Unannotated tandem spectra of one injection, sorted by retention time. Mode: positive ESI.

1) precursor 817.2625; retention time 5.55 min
# m/z,Int.
817.2568,0.203
800.5197,0.044
759.5597,0.052
741.5488,1.000
730.5372,0.175
719.5678,0.624
682.4751,0.199
558.4855,0.125
219.1730,0.084
184.0727,0.094

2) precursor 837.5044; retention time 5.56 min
# m/z,Int.
837.5008,0.892
817.6708,0.228
817.6317,0.143
817.5483,0.591
817.2606,0.498
779.5372,0.121
759.5690,0.124
752.5229,0.234
741.5504,1.000
730.5393,0.418
719.5687,0.736
682.4764,0.255
219.1750,0.121
184.0726,0.187

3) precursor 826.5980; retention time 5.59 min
# m/z,Int.
808.5878,0.157
806.5141,1.000
184.0731,0.087

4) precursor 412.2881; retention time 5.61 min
# m/z,Int.
412.2881,0.722
395.2856,0.101
395.2668,0.308
367.2710,0.098
261.1631,0.059
230.2491,0.102
227.2051,0.175
212.2370,0.372
203.1302,0.083
175.1327,0.141
149.0224,1.000
117.0880,0.063
87.0467,0.126
59.0533,0.228

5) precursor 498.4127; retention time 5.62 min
# m/z,Int.
498.4113,0.194
463.3766,0.522
427.3767,0.232
412.4145,1.000
412.2968,0.627
410.2912,0.141
395.2691,0.407
230.2527,0.165
227.2023,0.237
212.2385,0.326
211.0951,0.258
203.1272,0.542
165.0917,0.755
149.0232,0.316

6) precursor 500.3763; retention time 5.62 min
# m/z,Int.
500.3806,0.242
498.3665,0.426
498.3392,0.262
498.3159,0.372
463.3822,0.589
412.4205,0.567
412.2910,0.611
395.2616,0.556
233.1732,0.215
227.2020,0.202
212.2383,0.291
211.0982,0.296
203.1256,0.625
165.0901,1.000

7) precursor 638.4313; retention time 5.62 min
# m/z,Int.
638.4379,0.331
621.3122,1.000
565.2496,0.174
509.1860,0.174
500.4247,0.073
500.3826,0.132
498.3362,0.236
483.3526,0.110
427.3520,0.060
412.4153,0.236
412.2894,0.125
203.1277,0.123
165.0900,0.137
88.1116,0.118

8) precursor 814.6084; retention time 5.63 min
# m/z,Int.
814.6053,0.289
756.5546,1.000
753.5914,0.061
737.5587,0.041
730.5396,0.100
184.0732,0.146

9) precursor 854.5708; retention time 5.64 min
# m/z,Int.
854.5693,0.653
830.5726,1.000
577.5194,0.105
184.0732,0.280

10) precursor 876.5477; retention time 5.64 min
# m/z,Int.
876.5493,0.129
854.5735,1.000
830.5734,0.699
577.5187,0.215
184.0723,0.152

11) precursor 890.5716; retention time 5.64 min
# m/z,Int.
876.5571,0.246
854.5724,1.000
832.5760,0.101
830.5716,0.646
693.4772,0.043
613.5253,0.113
577.5214,0.151
184.0745,0.061

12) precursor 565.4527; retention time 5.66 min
# m/z,Int.
548.4108,0.059
489.3949,1.000
429.3736,0.791
401.3813,0.061
383.3681,0.045
317.2424,0.053
233.1563,0.061
219.1748,0.531
203.1421,0.124
177.0916,0.245
165.0896,0.082
149.0959,0.072
131.0862,0.064
59.0633,0.055

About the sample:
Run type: pooled QC
Method: QTOF positive mode
Project: Metabolomics Workbench ST000681 - GNPS - Retinal tissue knockout to study efflux of cholesterol (AGCA1/G1 double KO - TY and LysM cre)
